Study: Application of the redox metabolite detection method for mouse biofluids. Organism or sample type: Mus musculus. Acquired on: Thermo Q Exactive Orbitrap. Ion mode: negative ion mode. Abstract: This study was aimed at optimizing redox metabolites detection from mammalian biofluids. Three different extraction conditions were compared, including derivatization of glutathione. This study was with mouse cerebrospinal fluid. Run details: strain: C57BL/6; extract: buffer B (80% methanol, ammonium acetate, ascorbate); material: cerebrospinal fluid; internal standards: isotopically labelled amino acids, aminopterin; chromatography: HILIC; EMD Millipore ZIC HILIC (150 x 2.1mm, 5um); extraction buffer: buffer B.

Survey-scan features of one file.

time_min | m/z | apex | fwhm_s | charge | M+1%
4.98 | 373.044 | 1.1e5 | 21 | - | -
4.98 | 96.009 | 7.1e4 | 8 | - | -
4.98 | 294.181 | 4.7e4 | 49 | - | -
4.98 | 276.933 | 3.2e4 | 28 | - | -
4.98 | 159.042 | 2.8e4 | 18 | - | -
4.98 | 260.929 | 2.6e4 | 9 | - | -
4.98 | 221.183 | 2.4e4 | 9 | - | -
5.00 | 185.021 | 3.2e4 | 15 | - | -
5.00 | 140.036 | 2.8e4 | 32 | - | -
5.00 | 231.033 | 2.7e4 | 15 | - | -
5.00 | 221.155 | 2.2e4 | 6 | - | -
5.02 | 444.092 | 6.4e4 | 12 | 1 | 20
5.03 | 315.085 | 2.2e5 | 24 | - | -
5.03 | 135.031 | 2.1e5 | 20 | - | -
5.03 | 250.058 | 1.1e5 | 19 | - | -
5.03 | 89.033 | 9.3e4 | 6 | - | -
5.03 | 245.079 | 8.5e4 | 17 | - | -
5.03 | 320.897 | 4.6e4 | 30 | - | -
5.03 | 337.067 | 4.0e4 | 21 | - | -
5.03 | 152.036 | 3.2e4 | 95 | - | -
5.05 | 100.986 | 2.3e5 | 11 | - | -
5.05 | 129.020 | 2.1e5 | 5 | - | -
5.05 | 147.031 | 1.5e5 | 9 | - | -
5.05 | 168.083 | 1.0e5 | 20 | - | -
5.05 | 113.061 | 3.1e4 | 39 | - | -
5.05 | 153.093 | 2.8e4 | 11 | - | -
5.05 | 139.052 | 2.5e4 | 12 | - | -
5.05 | 96.970 | 2.4e4 | 14 | - | -
5.08 | 166.056 | 2.0e5 | 9 | - | -
5.08 | 110.026 | 1.1e5 | 45 | - | -
5.08 | 126.020 | 6.6e4 | 20 | - | -
5.08 | 316.089 | 3.4e4 | 21 | - | -
5.08 | 255.223 | 2.8e4 | 3 | - | -
5.08 | 294.137 | 2.6e4 | 8 | - | -
5.08 | 298.945 | 2.6e4 | 9 | - | -
5.10 | 151.041 | 1.3e5 | 103 | - | -
5.10 | 101.025 | 1.2e5 | 24 | - | -
5.10 | 373.988 | 7.2e4 | 13 | - | -
5.10 | 89.002 | 6.0e4 | 8 | - | -
5.10 | 89.047 | 5.4e4 | 11 | - | -
5.10 | 232.926 | 4.8e4 | 23 | - | -
5.10 | 116.960 | 4.8e4 | 360 | - | -
5.10 | 220.938 | 3.9e4 | 5 | - | -
5.10 | 93.019 | 3.6e4 | 9 | - | -
5.10 | 460.333 | 3.0e4 | 18 | - | -
5.10 | 182.990 | 3.0e4 | 8 | - | -
5.10 | 141.020 | 2.4e4 | 8 | - | -
5.10 | 112.041 | 2.4e4 | 21 | - | -
5.10 | 176.029 | 2.4e4 | 12 | - | -
5.10 | 145.088 | 2.3e4 | 8 | - | -
5.13 | 188.940 | 1.1e5 | 48 | - | -
5.13 | 228.933 | 1.1e5 | 43 | - | -
5.13 | 160.062 | 9.9e4 | 17 | - | -
5.13 | 167.995 | 9.8e4 | 14 | - | -
5.13 | 350.112 | 7.4e4 | 18 | 1 | 7
5.13 | 89.039 | 5.3e4 | 5 | - | -
5.13 | 89.012 | 4.4e4 | 6 | - | -
5.13 | 193.000 | 4.4e4 | 11 | - | -
5.13 | 288.988 | 2.8e4 | 9 | - | -
5.13 | 223.136 | 2.8e4 | 6 | - | -
5.13 | 246.064 | 2.7e4 | 12 | - | -
5.13 | 146.047 | 2.7e4 | 12 | - | -
5.13 | 157.051 | 2.4e4 | 39 | - | -
5.13 | 222.018 | 2.2e4 | 5 | - | -
5.15 | 423.033 | 7.6e4 | 9 | 1 | 26
5.15 | 222.004 | 7.1e4 | 11 | - | -
5.15 | 217.054 | 5.5e4 | 15 | - | -
5.15 | 204.914 | 5.1e4 | 48 | - | -
5.15 | 146.967 | 4.4e4 | 42 | - | -
5.15 | 123.021 | 3.3e4 | 17 | - | -
5.15 | 295.943 | 3.2e4 | 4 | - | -
5.15 | 127.052 | 3.2e4 | 9 | - | -
5.15 | 220.048 | 2.8e4 | 11 | - | -
5.15 | 189.977 | 2.6e4 | 9 | - | -
5.15 | 149.098 | 2.4e4 | 8 | - | -
5.15 | 166.959 | 2.1e4 | 6 | - | -
5.17 | 298.992 | 2.4e4 | 11 | - | -
5.18 | 87.010 | 1.9e5 | 21 | - | -
5.18 | 401.051 | 1.3e5 | 11 | 1 | 23
5.18 | 96.979 | 1.2e5 | 30 | - | -
5.18 | 122.969 | 1.1e5 | 29 | - | -
5.18 | 235.172 | 8.3e4 | 209 | - | -
5.18 | 244.908 | 3.3e4 | 4 | - | -
5.18 | 227.131 | 2.2e4 | 3 | - | -
5.20 | 95.981 | 2.0e5 | 26 | - | -
5.20 | 96.010 | 1.4e5 | 18 | - | -
5.20 | 255.250 | 1.0e5 | 6 | - | -
5.20 | 281.269 | 6.7e4 | 3 | - | -
5.22 | 282.259 | 2.0e5 | 3 | - | -
5.22 | 250.064 | 7.1e4 | 6 | - | -
5.23 | 100.987 | 2.2e5 | 11 | - | -
5.23 | 101.062 | 1.9e5 | 26 | - | -
5.23 | 117.021 | 1.8e5 | 9 | - | -
5.23 | 80.966 | 1.2e5 | 29 | - | -
5.23 | 233.161 | 1.2e5 | 4 | - | -
5.23 | 115.041 | 1.1e5 | 42 | - | -
5.23 | 123.904 | 7.7e4 | 11 | - | -
5.23 | 130.933 | 6.4e4 | 30 | - | -
5.23 | 298.916 | 5.7e4 | 20 | - | -
5.23 | 134.049 | 5.2e4 | 35 | - | -
5.23 | 116.036 | 4.6e4 | 50 | - | -
5.23 | 360.894 | 3.7e4 | 8 | - | -
5.23 | 132.931 | 3.2e4 | 11 | - | -
5.23 | 266.158 | 3.2e4 | 4 | - | -
5.23 | 299.049 | 2.9e4 | 9 | - | -
5.25 | 233.157 | 1.2e5 | 12 | 1 | 22
5.25 | 141.009 | 1.1e5 | 12 | - | -
5.25 | 373.990 | 8.3e4 | 8 | - | -
5.25 | 229.971 | 5.7e4 | 18 | - | -
5.25 | 92.023 | 5.1e4 | 15 | - | -
5.25 | 241.148 | 3.6e4 | 6 | - | -
5.25 | 123.022 | 3.5e4 | 9 | - | -
5.25 | 113.062 | 2.8e4 | 11 | - | -
5.25 | 313.169 | 2.6e4 | 5 | - | -
5.25 | 127.078 | 2.6e4 | 9 | - | -
5.25 | 125.902 | 2.4e4 | 6 | - | -
5.27 | 279.235 | 2.3e5 | 95 | - | -
5.27 | 423.035 | 8.9e4 | 6 | - | -
5.28 | 135.031 | 1.9e5 | 9 | - | -
5.28 | 156.028 | 1.7e5 | 8 | - | -
5.28 | 187.029 | 1.5e5 | 5 | - | -
5.28 | 326.191 | 1.1e5 | 70 | - | -
5.28 | 115.022 | 1.0e5 | 24 | - | -
5.28 | 187.065 | 9.4e4 | 6 | - | -
5.28 | 161.983 | 8.3e4 | 11 | - | -
5.28 | 459.333 | 6.8e4 | 49 | - | -
5.28 | 309.178 | 6.0e4 | 3 | - | -
5.28 | 298.993 | 5.9e4 | 8 | - | -
5.28 | 350.114 | 5.8e4 | 9 | - | -
5.28 | 298.948 | 5.5e4 | 3 | - | -
5.28 | 239.205 | 5.1e4 | 23 | - | -
5.28 | 250.060 | 4.6e4 | 8 | - | -
5.28 | 373.046 | 4.2e4 | 8 | - | -
5.28 | 146.048 | 4.1e4 | 17 | - | -
5.28 | 184.970 | 3.7e4 | 6 | - | -
5.28 | 189.978 | 3.6e4 | 8 | - | -
5.28 | 563.098 | 3.3e4 | 6 | - | -
5.28 | 129.018 | 3.3e4 | 11 | - | -
5.28 | 270.256 | 3.3e4 | 2 | - | -
5.28 | 280.907 | 2.9e4 | 15 | - | -
5.28 | 297.249 | 2.9e4 | 6 | - | -
5.28 | 311.167 | 2.9e4 | 6 | - | -
5.28 | 325.178 | 2.8e4 | 6 | - | -
5.28 | 166.053 | 2.7e4 | 17 | - | -
5.28 | 114.026 | 2.5e4 | 8 | - | -
5.28 | 231.018 | 2.4e4 | 3 | - | -
5.28 | 223.012 | 2.3e4 | 3 | - | -
5.28 | 236.100 | 2.3e4 | 3 | - | -
5.28 | 395.395 | 2.1e4 | 3 | - | -
5.30 | 95.981 | 1.7e5 | 8 | - | -
5.30 | 101.025 | 1.3e5 | 100 | - | -
5.30 | 171.069 | 4.6e4 | 20 | - | -
5.30 | 183.105 | 4.5e4 | 6 | - | -
5.30 | 91.041 | 4.1e4 | 27 | - | -
5.30 | 295.944 | 3.4e4 | 8 | - | -
5.30 | 169.126 | 3.3e4 | 23 | - | -
5.30 | 305.216 | 2.9e4 | 12 | - | -
5.30 | 199.003 | 2.8e4 | 14 | - | -
5.30 | 211.137 | 2.7e4 | 17 | - | -
5.30 | 119.052 | 2.3e4 | 6 | - | -
5.30 | 310.882 | 2.1e4 | 5 | - | -
5.33 | 137.106 | 1.7e5 | 6 | - | -
5.33 | 146.968 | 1.7e5 | 6 | - | -
5.33 | 188.942 | 1.7e5 | 47 | - | -
5.33 | 117.021 | 1.6e5 | 15 | - | -
5.33 | 73.030 | 1.1e5 | 54 | - | -
5.33 | 255.227 | 1.1e5 | 9 | - | -
5.33 | 157.016 | 8.7e4 | 23 | - | -
5.33 | 254.224 | 7.9e4 | 12 | - | -
5.33 | 179.991 | 7.1e4 | 80 | - | -
5.33 | 213.189 | 7.1e4 | 38 | - | -
5.33 | 163.027 | 6.9e4 | 24 | - | -
5.33 | 270.979 | 5.5e4 | 6 | - | -
5.33 | 109.042 | 5.5e4 | 57 | - | -
5.33 | 182.011 | 5.4e4 | 92 | - | -
5.33 | 172.145 | 5.1e4 | 53 | - | -
5.33 | 141.094 | 4.5e4 | 69 | - | -
5.33 | 283.260 | 4.4e4 | 8 | - | -
5.33 | 286.004 | 3.3e4 | 6 | - | -
5.33 | 155.073 | 2.9e4 | 51 | - | -
5.33 | 221.185 | 2.8e4 | 5 | - | -
5.33 | 337.210 | 2.7e4 | 6 | - | -
5.33 | 424.037 | 2.5e4 | 5 | - | -
5.33 | 112.042 | 2.4e4 | 9 | - | -
5.33 | 121.042 | 2.2e4 | 6 | - | -
5.35 | 121.030 | 2.3e5 | 6 | - | -
5.35 | 269.251 | 1.3e5 | 95 | - | -
5.35 | 193.001 | 6.4e4 | 14 | - | -
5.35 | 200.175 | 6.3e4 | 92 | - | -
5.35 | 220.149 | 4.0e4 | 5 | - | -
5.35 | 137.026 | 3.0e4 | 8 | - | -
5.35 | 151.078 | 2.2e4 | 9 | - | -
5.38 | 246.065 | 5.0e4 | 14 | - | -
5.38 | 136.976 | 2.4e4 | 9 | - | -
5.40 | 147.032 | 2.3e5 | 6 | - | -
5.40 | 128.037 | 2.0e5 | 6 | - | -
5.40 | 282.254 | 2.0e5 | 132 | - | -
5.40 | 89.016 | 1.9e5 | 6 | - | -
5.40 | 237.126 | 1.5e5 | 147 | - | -
5.40 | 111.010 | 1.3e5 | 11 | - | -
5.40 | 185.113 | 1.3e5 | 93 | - | -
5.40 | 171.104 | 1.2e5 | 83 | - | -
5.40 | 89.039 | 1.1e5 | 6 | - | -
5.40 | 80.966 | 1.0e5 | 27 | - | -
5.40 | 158.128 | 8.5e4 | 161 | - | -
5.40 | 187.027 | 7.5e4 | 6 | - | -
5.40 | 280.239 | 5.0e4 | 58 | - | -
5.40 | 294.908 | 4.8e4 | 39 | - | -
5.40 | 89.052 | 3.9e4 | 8 | - | -
5.40 | 367.363 | 3.1e4 | 15 | - | -
5.40 | 255.253 | 3.0e4 | 6 | - | -
5.40 | 163.079 | 2.5e4 | 8 | - | -
5.40 | 166.043 | 2.4e4 | 21 | - | -
5.43 | 171.080 | 9.4e4 | 18 | - | -
5.43 | 127.053 | 4.9e4 | 23 | - | -
5.43 | 257.243 | 3.5e4 | 9 | - | -
5.43 | 93.020 | 2.8e4 | 20 | - | -
5.45 | 89.036 | 1.9e5 | 6 | - | -
5.45 | 239.066 | 6.2e4 | 6 | - | -
5.45 | 88.042 | 2.9e4 | 6 | - | -
5.45 | 173.084 | 2.6e4 | 29 | - | -
5.45 | 125.026 | 2.4e4 | 39 | - | -
5.48 | 101.063 | 1.6e5 | 5 | - | -
5.48 | 124.006 | 1.2e5 | 8 | - | -
5.48 | 267.235 | 7.3e4 | 95 | - | -
5.48 | 227.073 | 4.9e4 | 93 | - | -
5.48 | 298.947 | 4.0e4 | 14 | - | -
5.48 | 172.028 | 3.6e4 | 15 | - | -
5.48 | 123.058 | 2.5e4 | 47 | - | -
5.48 | 142.017 | 2.2e4 | 17 | - | -
5.50 | 103.016 | 5.4e4 | 20 | - | -
5.53 | 136.103 | 3.9e4 | 20 | - | -
5.53 | 161.048 | 3.1e4 | 23 | - | -
5.53 | 100.042 | 3.1e4 | 17 | - | -
5.53 | 74.995 | 2.2e4 | 6 | - | -
5.55 | 193.074 | 2.3e5 | 24 | 1 | 10
5.55 | 129.094 | 1.5e5 | 18 | - | -
5.55 | 112.987 | 6.3e4 | 38 | - | -
5.55 | 235.123 | 6.0e4 | 85 | - | -
5.55 | 320.900 | 5.9e4 | 20 | - | -
5.55 | 231.034 | 3.8e4 | 5 | - | -
5.55 | 215.022 | 3.3e4 | 12 | - | -
5.55 | 149.996 | 3.2e4 | 100 | - | -
5.55 | 125.902 | 3.1e4 | 32 | - | -
5.55 | 199.100 | 2.7e4 | 41 | - | -
5.55 | 174.043 | 2.5e4 | 12 | - | -
5.58 | 185.012 | 1.9e5 | 24 | - | -
5.58 | 111.010 | 1.1e5 | 6 | - | -
5.58 | 257.984 | 4.4e4 | 3 | - | -
5.58 | 306.989 | 4.3e4 | 3 | - | -
5.58 | 261.028 | 3.3e4 | 20 | - | -
5.58 | 236.008 | 2.8e4 | 11 | - | -
5.58 | 207.015 | 2.7e4 | 42 | - | -
5.60 | 232.927 | 5.3e4 | 9 | - | -
5.60 | 300.040 | 4.2e4 | 36 | - | -
5.60 | 313.934 | 2.3e4 | 5 | - | -
5.63 | 100.987 | 2.3e5 | 14 | - | -
5.63 | 136.041 | 4.0e4 | 154 | - | -
5.63 | 131.092 | 2.7e4 | 18 | - | -
5.63 | 199.136 | 2.4e4 | 17 | - | -
5.63 | 221.157 | 2.2e4 | 5 | - | -
5.65 | 111.010 | 1.2e5 | 11 | - | -
5.65 | 177.043 | 1.1e5 | 23 | - | -
5.65 | 96.978 | 6.6e4 | 6 | - | -
5.65 | 253.096 | 4.5e4 | 12 | - | -
5.65 | 182.991 | 4.1e4 | 30 | - | -
5.65 | 223.038 | 2.8e4 | 6 | - | -
5.68 | 87.046 | 1.4e5 | 15 | - | -
5.68 | 233.033 | 8.3e4 | 21 | - | -
5.68 | 156.945 | 4.3e4 | 45 | - | -
5.68 | 93.020 | 2.4e4 | 14 | - | -
5.68 | 235.956 | 2.4e4 | 6 | - | -
5.68 | 275.016 | 2.3e4 | 6 | - | -
5.70 | 101.062 | 1.6e5 | 17 | - | -
5.70 | 206.953 | 8.8e4 | 48 | - | -
5.70 | 198.957 | 8.2e4 | 54 | - | -
5.70 | 258.924 | 7.3e4 | 50 | - | -
5.70 | 155.004 | 5.7e4 | 26 | - | -
5.70 | 184.970 | 3.6e4 | 35 | - | -
5.70 | 193.011 | 3.0e4 | 17 | - | -
5.70 | 212.004 | 2.5e4 | 11 | - | -
5.72 | 395.972 | 4.0e4 | 8 | - | -
5.73 | 173.011 | 9.3e4 | 17 | - | -
5.73 | 169.019 | 7.9e4 | 14 | - | -
5.73 | 203.022 | 7.8e4 | 15 | - | -
5.73 | 204.916 | 4.9e4 | 48 | - | -
5.73 | 204.973 | 3.5e4 | 18 | - | -
5.75 | 140.000 | 1.5e5 | 8 | - | -
5.75 | 119.036 | 1.4e5 | 9 | - | -
5.75 | 297.156 | 1.1e5 | 83 | - | -
5.75 | 283.060 | 8.0e4 | 14 | - | -
5.75 | 99.010 | 7.8e4 | 12 | - | -
5.75 | 312.175 | 7.3e4 | 69 | - | -
5.75 | 340.207 | 5.6e4 | 73 | - | -
5.75 | 347.066 | 3.8e4 | 20 | - | -
5.75 | 281.242 | 3.3e4 | 8 | - | -
5.75 | 328.043 | 2.8e4 | 11 | - | -
5.75 | 194.943 | 2.6e4 | 36 | - | -
5.78 | 217.086 | 7.0e4 | 15 | - | -
5.78 | 298.946 | 6.0e4 | 6 | - | -
5.78 | 217.038 | 3.8e4 | 12 | - | -
5.78 | 222.918 | 2.8e4 | 9 | - | -
5.78 | 257.928 | 2.6e4 | 8 | - | -
5.81 | 327.040 | 1.9e5 | 14 | - | -
5.81 | 219.185 | 1.7e5 | 6 | - | -
5.81 | 128.040 | 1.3e5 | 6 | - | -
5.81 | 143.001 | 1.1e5 | 8 | - | -
5.81 | 110.027 | 1.1e5 | 9 | - | -
5.81 | 143.113 | 9.7e4 | 6 | - | -
5.81 | 157.129 | 8.8e4 | 6 | - | -
5.81 | 155.012 | 8.0e4 | 17 | - | -
5.81 | 255.229 | 5.9e4 | 8 | - | -
5.81 | 134.051 | 5.8e4 | 9 | - | -
5.81 | 260.044 | 5.6e4 | 14 | - | -
5.81 | 116.037 | 4.3e4 | 39 | - | -
5.81 | 269.073 | 3.9e4 | 6 | - | -
5.81 | 283.277 | 3.0e4 | 5 | - | -
5.81 | 190.013 | 2.9e4 | 17 | - | -
5.81 | 113.001 | 2.2e4 | 45 | - | -
5.81 | 123.010 | 2.2e4 | 12 | - | -
5.83 | 111.022 | 9.9e4 | 18 | - | -
5.83 | 201.116 | 3.0e4 | 15 | - | -
5.83 | 244.049 | 2.8e4 | 18 | - | -
5.86 | 130.090 | 1.9e5 | 8 | - | -
5.86 | 243.018 | 5.6e4 | 14 | - | -
5.86 | 276.935 | 3.8e4 | 29 | - | -
5.86 | 149.048 | 3.1e4 | 11 | - | -
5.86 | 310.881 | 2.4e4 | 12 | - | -
5.86 | 173.960 | 2.3e4 | 26 | - | -
5.86 | 321.215 | 2.2e4 | 6 | - | -
5.86 | 112.006 | 2.2e4 | 11 | - | -
5.88 | 228.935 | 1.3e5 | 48 | - | -
5.88 | 100.987 | 2.1e5 | 8 | - | -
5.88 | 124.990 | 1.7e5 | 6 | - | -
5.88 | 117.021 | 1.5e5 | 11 | - | -
5.88 | 150.020 | 5.3e4 | 12 | - | -
5.88 | 298.948 | 4.7e4 | 5 | - | -
5.88 | 250.060 | 4.5e4 | 17 | - | -
5.88 | 244.909 | 4.0e4 | 12 | - | -
5.88 | 271.086 | 2.8e4 | 14 | - | -
5.88 | 255.985 | 2.4e4 | 6 | - | -
5.88 | 293.055 | 2.1e4 | 16 | - | -
5.91 | 143.000 | 1.5e5 | 17 | - | -
5.91 | 162.962 | 8.3e4 | 50 | - | -
5.91 | 281.263 | 4.5e4 | 5 | - | -
5.91 | 137.026 | 3.5e4 | 65 | - | -
5.91 | 119.052 | 2.7e4 | 15 | - | -
5.91 | 167.040 | 2.5e4 | 17 | - | -
5.91 | 182.967 | 2.4e4 | 9 | - | -
5.93 | 134.052 | 5.1e4 | 6 | - | -
5.93 | 147.068 | 4.6e4 | 15 | - | -
5.93 | 116.080 | 3.8e4 | 54 | - | -
5.93 | 211.027 | 2.7e4 | 35 | - | -
5.93 | 197.961 | 2.4e4 | 21 | - | -
5.96 | 135.031 | 2.1e5 | 36 | - | -
5.96 | 117.020 | 1.7e5 | 14 | - | -
5.96 | 229.085 | 5.9e4 | 15 | - | -
5.96 | 132.870 | 3.1e4 | 44 | - | -
5.96 | 161.047 | 3.0e4 | 24 | - | -
5.96 | 111.047 | 2.9e4 | 33 | - | -
5.96 | 243.054 | 2.8e4 | 8 | - | -
5.96 | 91.041 | 2.7e4 | 30 | - | -
5.96 | 221.121 | 2.5e4 | 7 | - | -
5.96 | 255.225 | 2.3e4 | 9 | - | -
5.96 | 180.992 | 2.3e4 | 9 | - | -
5.96 | 151.079 | 2.2e4 | 11 | - | -
5.96 | 291.063 | 2.2e4 | 17 | - | -
5.98 | 226.999 | 5.0e4 | 18 | - | -
5.98 | 236.008 | 4.8e4 | 18 | - | -
5.98 | 334.901 | 3.4e4 | 38 | - | -
5.98 | 130.089 | 2.1e5 | 12 | - | -
5.98 | 129.094 | 1.7e5 | 24 | - | -
5.98 | 161.010 | 1.5e5 | 50 | - | -
5.98 | 80.966 | 1.3e5 | 38 | - | -
5.98 | 74.025 | 2.7e4 | 24 | - | -
5.98 | 185.059 | 2.5e4 | 23 | - | -
5.98 | 367.362 | 2.5e4 | 27 | - | -
5.98 | 136.103 | 2.3e4 | 18 | - | -
6.00 | 299.048 | 2.2e4 | 6 | - | -
6.01 | 270.084 | 2.2e5 | 17 | - | -
6.01 | 187.035 | 1.2e5 | 8 | - | -
6.01 | 115.041 | 1.1e5 | 44 | - | -
6.01 | 185.156 | 6.0e4 | 92 | - | -
6.01 | 190.037 | 4.3e4 | 63 | - | -
6.01 | 269.099 | 3.5e4 | 3 | - | -
6.01 | 312.919 | 3.2e4 | 21 | - | -
6.01 | 232.049 | 2.4e4 | 5 | - | -
6.01 | 188.023 | 2.3e4 | 9 | - | -
6.03 | 257.984 | 6.4e4 | 3 | - | -
6.03 | 289.022 | 2.3e4 | 15 | - | -
6.06 | 207.053 | 1.0e5 | 21 | - | -
6.06 | 240.100 | 3.8e4 | 18 | - | -
6.06 | 163.026 | 2.8e4 | 15 | - | -
6.06 | 169.124 | 2.6e4 | 6 | - | -
6.08 | 126.020 | 7.2e4 | 23 | - | -
6.08 | 96.985 | 3.5e4 | 121 | - | -
6.08 | 93.019 | 3.2e4 | 23 | - | -
6.08 | 199.001 | 2.4e4 | 11 | - | -
6.08 | 182.965 | 2.3e4 | 8 | - | -
6.08 | 186.014 | 2.3e4 | 12 | - | -
